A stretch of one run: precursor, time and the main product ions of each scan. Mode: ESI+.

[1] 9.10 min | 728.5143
117.0965; 100
157.1259; 45
175.1371; 68
233.1789; 46
389.2549; 76
447.2957; 84
505.3357; 84
563.3789; 59
621.4196; 49
679.4618; 42

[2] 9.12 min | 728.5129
117.0958; 100
157.1268; 33
175.1371; 64
233.1783; 48
389.2524; 67
447.2943; 84
505.3356; 70
563.3759; 59
621.4221; 46
679.4586; 45

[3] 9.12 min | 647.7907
117.0957; 100
133.0905; 78
157.1272; 62
175.1372; 77
233.1789; 53
389.2547; 57
447.2953; 77
505.3374; 52
563.3748; 39
621.4170; 45

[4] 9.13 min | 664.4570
117.0966; 100
133.0909; 51
175.1368; 55
233.1799; 45
389.2523; 77
447.2944; 83
505.3382; 73
520.3244; 36
563.3772; 51
621.4174; 46

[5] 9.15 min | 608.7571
87.0490; 55
117.0960; 100
175.1369; 89
233.1795; 73
389.2537; 60
447.2957; 70
449.2360; 59
505.3369; 84
605.3981; 63
605.7375; 85

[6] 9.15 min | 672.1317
99.0865; 49
103.0451; 47
117.0958; 100
133.0909; 56
157.1267; 65
175.1387; 57
177.1152; 35
389.2511; 35
669.4355; 73
669.9432; 50

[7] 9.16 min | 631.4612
99.0854; 34
117.0962; 82
133.0909; 74
157.1281; 52
175.1368; 100
355.0724; 35
389.2524; 53
447.2939; 81
505.3362; 59
563.3749; 36

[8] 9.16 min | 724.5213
117.0965; 100
133.0905; 42
157.1268; 47
175.1376; 81
233.1783; 55
389.2535; 43
447.2953; 65
505.3365; 47
563.3771; 46
621.4197; 38

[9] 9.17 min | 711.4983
87.0498; 25
89.0655; 25
99.0859; 48
115.0807; 51
117.0958; 100
133.0902; 67
157.1265; 43
175.1380; 77
177.1167; 31
233.1792; 38

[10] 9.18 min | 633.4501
87.0501; 41
115.0807; 42
117.0965; 100
133.0908; 41
175.1381; 72
389.2517; 68
447.2930; 81
505.3322; 82
563.3776; 66
621.4117; 48

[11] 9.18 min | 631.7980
99.0862; 25
115.0804; 27
117.0965; 100
133.0915; 31
157.1270; 29
175.1377; 52
389.2522; 43
447.2946; 62
505.3337; 61
563.3756; 39

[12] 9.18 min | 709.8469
89.0652; 43
99.0859; 44
117.0963; 100
133.0911; 62
157.1279; 33
175.1370; 75
177.1165; 36
233.1796; 50
707.4633; 54
707.7949; 37

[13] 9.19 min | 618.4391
115.0804; 46
117.0958; 100
133.0906; 32
157.1273; 42
175.1374; 84
177.1179; 31
389.2541; 60
447.2944; 60
505.3377; 50
563.3743; 41

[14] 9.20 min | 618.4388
99.0864; 31
115.0805; 38
117.0954; 100
133.0906; 34
157.1264; 37
175.1374; 57
389.2545; 56
447.2975; 65
505.3363; 50
563.3828; 34

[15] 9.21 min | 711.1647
89.0655; 33
99.0857; 32
115.0802; 43
117.0962; 100
133.0917; 59
157.1263; 36
175.1378; 92
177.1183; 32
233.1790; 35
708.1307; 38

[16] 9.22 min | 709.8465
89.0652; 36
99.0864; 40
115.0800; 65
117.0956; 100
133.0908; 60
157.1266; 45
175.1374; 59
707.4602; 67
707.7903; 53
708.1289; 41

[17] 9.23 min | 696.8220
89.0661; 32
99.0845; 40
115.0804; 37
117.0966; 99
133.0908; 66
157.1271; 53
175.1383; 100
177.1184; 33
233.1801; 44
505.3309; 38

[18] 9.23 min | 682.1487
99.0858; 37
115.0806; 71
117.0958; 100
133.0907; 97
157.1279; 41
175.1378; 88
177.1162; 56
233.1786; 53
377.2197; 39
679.4464; 49

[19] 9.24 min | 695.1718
89.0653; 26
99.0862; 36
115.0808; 34
117.0957; 100
133.0914; 62
157.1268; 28
175.1376; 52
177.1170; 38
233.1789; 33
505.3352; 30

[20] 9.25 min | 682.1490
87.0499; 34
89.0658; 34
99.0859; 39
115.0809; 34
117.0960; 100
133.0911; 66
157.1269; 38
175.1373; 65
177.1175; 35
233.1771; 44

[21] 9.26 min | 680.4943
89.0658; 26
99.0862; 37
115.0810; 32
117.0956; 100
133.0908; 62
157.1255; 39
175.1378; 55
177.1154; 31
233.1794; 39
447.2930; 27

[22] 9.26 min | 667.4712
87.0495; 52
115.0805; 42
117.0958; 100
133.0914; 53
157.1271; 40
175.1366; 94
177.1168; 48
233.1787; 43
447.2906; 35
664.4386; 42

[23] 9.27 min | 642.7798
87.0497; 30
117.0964; 100
133.0916; 30
157.1270; 38
175.1373; 45
389.2543; 53
447.2942; 54
505.3329; 46
563.3744; 43
640.4095; 35

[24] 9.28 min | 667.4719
87.0507; 42
89.0656; 47
99.0855; 60
115.0816; 46
117.0959; 100
133.0908; 84
157.1269; 40
175.1367; 90
177.1169; 47
233.1792; 41

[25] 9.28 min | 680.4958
115.0803; 40
117.0958; 100
133.0900; 39
175.1372; 70
233.1777; 41
389.2524; 32
447.2937; 37
563.3767; 39
678.1070; 43
678.4376; 42

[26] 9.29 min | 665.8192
87.0492; 32
99.0862; 36
115.0799; 46
117.0960; 100
133.0908; 50
157.1265; 36
175.1370; 64
177.1165; 36
233.1786; 32
447.2934; 38

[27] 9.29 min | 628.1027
87.0499; 41
115.0804; 45
117.0955; 100
175.1378; 83
233.1775; 35
313.2007; 39
389.2542; 64
447.2935; 74
505.3351; 55
563.3757; 40

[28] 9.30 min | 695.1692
117.0960; 51
133.0908; 24
157.1279; 22
175.1375; 44
447.2946; 27
505.3338; 28
563.3786; 20
692.7817; 94
693.1187; 100
693.4508; 79

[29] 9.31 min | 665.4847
99.0853; 31
115.0806; 33
117.0959; 100
133.0902; 47
157.1277; 38
175.1378; 60
233.1796; 36
389.2531; 38
447.2940; 40
663.4363; 30

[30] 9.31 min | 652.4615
99.0851; 33
115.0803; 48
117.0963; 100
133.0898; 50
157.1271; 40
175.1375; 81
233.1790; 41
389.2492; 30
447.2936; 31
505.3312; 32

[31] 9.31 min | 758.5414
117.0958; 100
157.1272; 35
175.1365; 68
233.1777; 51
389.2523; 71
447.2936; 85
505.3366; 84
563.3767; 68
621.4181; 63
679.4606; 41

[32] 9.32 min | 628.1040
117.0965; 100
157.1265; 43
175.1375; 75
389.2539; 59
447.2934; 50
505.3308; 40
563.3771; 41
621.4156; 33
624.7448; 30
625.0842; 37

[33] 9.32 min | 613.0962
99.0865; 40
103.0439; 52
115.0801; 39
117.0963; 100
175.1373; 65
389.2524; 91
405.2098; 34
447.2928; 94
505.3348; 59
563.3731; 42

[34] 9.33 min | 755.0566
117.0957; 100
157.1263; 32
175.1373; 71
233.1787; 43
389.2523; 54
447.2944; 68
505.3344; 62
563.3776; 51
621.4185; 47
679.4602; 34

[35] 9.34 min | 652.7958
115.0807; 39
117.0961; 100
133.0903; 52
157.1259; 36
175.1371; 61
389.2542; 46
447.2924; 42
505.3297; 45
563.3720; 39
621.4194; 40

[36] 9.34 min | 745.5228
99.0861; 40
117.0958; 96
157.1261; 49
175.1374; 100
233.1785; 52
389.2517; 50
447.2950; 52
505.3363; 44
563.3787; 42
745.5184; 50

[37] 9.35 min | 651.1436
99.0854; 49
117.0963; 100
133.0910; 40
175.1374; 76
233.1782; 53
389.2477; 62
447.2914; 62
505.3354; 60
563.3766; 46
621.4160; 45

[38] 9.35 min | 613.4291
115.0796; 35
117.0962; 100
175.1373; 63
347.1716; 34
389.2552; 61
447.2947; 74
504.3147; 31
505.3338; 56
563.3787; 44
610.4097; 40

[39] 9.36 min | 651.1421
99.0860; 50
117.0967; 100
175.1371; 87
389.2535; 74
447.2935; 93
505.3336; 77
563.3763; 51
648.7594; 71
649.0910; 64
649.4240; 55

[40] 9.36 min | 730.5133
87.0501; 37
99.0858; 43
115.0802; 33
117.0959; 100
133.0910; 64
157.1269; 40
175.1377; 86
177.1183; 33
233.1796; 39
727.4722; 41

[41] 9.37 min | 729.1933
99.0856; 42
117.0954; 100
133.0907; 57
157.1270; 53
175.1375; 76
177.1167; 36
233.1785; 40
726.8055; 35
727.1422; 47
727.4722; 49

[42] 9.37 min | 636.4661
115.0815; 32
117.0961; 100
133.0919; 46
157.1263; 41
175.1372; 64
389.2535; 36
447.2933; 46
505.3351; 50
563.3762; 36
621.4205; 33

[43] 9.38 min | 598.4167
87.0502; 39
117.0957; 83
175.1375; 65
371.2458; 34
389.2552; 85
419.2267; 60
447.2949; 100
477.2733; 33
505.3385; 89
563.3823; 53

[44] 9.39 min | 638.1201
117.0970; 100
133.0910; 48
157.1271; 34
175.1373; 66
233.1785; 34
389.2537; 60
447.2940; 68
505.3379; 53
563.3818; 43
621.4187; 39

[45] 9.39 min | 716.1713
89.0652; 32
99.0857; 43
115.0803; 43
117.0962; 100
133.0907; 72
157.1278; 49
175.1377; 79
177.1165; 37
233.1798; 52
393.2137; 27

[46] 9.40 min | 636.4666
117.0965; 100
175.1378; 77
233.1780; 39
389.2534; 71
447.2959; 57
505.3370; 56
563.3768; 48
621.4144; 38
634.0784; 46
634.4176; 37

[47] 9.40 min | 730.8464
115.0799; 39
117.0958; 100
133.0908; 44
157.1269; 36
175.1371; 83
177.1173; 32
233.1769; 37
447.2964; 27
727.1437; 48
727.4736; 58

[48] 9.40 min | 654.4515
117.0967; 100
157.1263; 39
175.1370; 67
233.1793; 38
389.2516; 76
447.2921; 76
505.3339; 92
563.3748; 68
621.4189; 62
639.3951; 37

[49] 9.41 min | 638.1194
115.0805; 36
117.0964; 90
157.1258; 38
175.1376; 64
313.2000; 38
389.2527; 82
447.2952; 100
505.3360; 72
563.3778; 61
621.4188; 51

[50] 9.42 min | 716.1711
87.0495; 36
99.0854; 38
115.0803; 47
117.0956; 100
133.0909; 59
157.1268; 58
175.1353; 67
177.1158; 37
233.1780; 51
505.3305; 34

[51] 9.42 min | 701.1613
99.0860; 49
115.0798; 39
117.0960; 100
133.0910; 60
157.1268; 42
175.1370; 74
177.1170; 32
233.1774; 45
698.4543; 81
698.9523; 63

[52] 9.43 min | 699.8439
87.0499; 40
89.0660; 37
99.0863; 50
115.0806; 51
117.0951; 100
133.0900; 58
157.1267; 50
175.1367; 80
233.1784; 52
698.1277; 35

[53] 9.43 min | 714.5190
99.0859; 35
117.0960; 100
133.0907; 53
157.1268; 46
175.1371; 63
177.1172; 41
233.1781; 38
712.1308; 56
712.4658; 74
712.7989; 50

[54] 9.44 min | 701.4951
89.0656; 45
99.0860; 46
115.0802; 61
117.0958; 100
133.0907; 70
157.1262; 44
175.1370; 82
177.1168; 39
233.1771; 44
698.4531; 67

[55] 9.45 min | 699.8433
115.0808; 53
117.0952; 100
133.0911; 62
175.1373; 74
177.1163; 45
233.1784; 40
505.3352; 39
697.4489; 40
697.7880; 39
698.1263; 40

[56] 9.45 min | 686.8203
87.0496; 34
99.0864; 36
115.0801; 37
117.0965; 100
133.0905; 58
157.1273; 58
175.1360; 70
233.1802; 38
683.4502; 38
683.7888; 33

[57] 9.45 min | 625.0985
117.0959; 100
175.1369; 63
389.2543; 74
432.2716; 38
447.2943; 78
461.2928; 35
505.3338; 67
563.3762; 56
621.4190; 49
622.0288; 97

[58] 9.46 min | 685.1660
89.0646; 31
99.0860; 26
115.0796; 30
117.0957; 100
133.0904; 51
157.1272; 34
175.1378; 64
177.1168; 25
233.1768; 29
683.4479; 29

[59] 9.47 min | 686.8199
87.0496; 31
89.0643; 30
99.0860; 39
115.0806; 41
117.0959; 100
133.0903; 56
157.1262; 39
175.1374; 73
233.1775; 34
683.4461; 44

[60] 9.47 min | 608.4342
117.0959; 100
175.1372; 60
233.1783; 31
389.2546; 66
391.2320; 32
447.2960; 87
449.2720; 28
468.3004; 29
505.3366; 69
563.3763; 55

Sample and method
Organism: Mus musculus
Mass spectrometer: impact
Sample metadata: material: feces; latitude and longitude as deposited: 32.84 N, 117.26 W; treatment: Trypanosoma cruzi infection (CL+Luc); time: day 35 post-infection; health: Chagas disease (infected); extract: 50% methanol; method: LC-MS C18 positive ESI, maXis Impact; infection phase: post
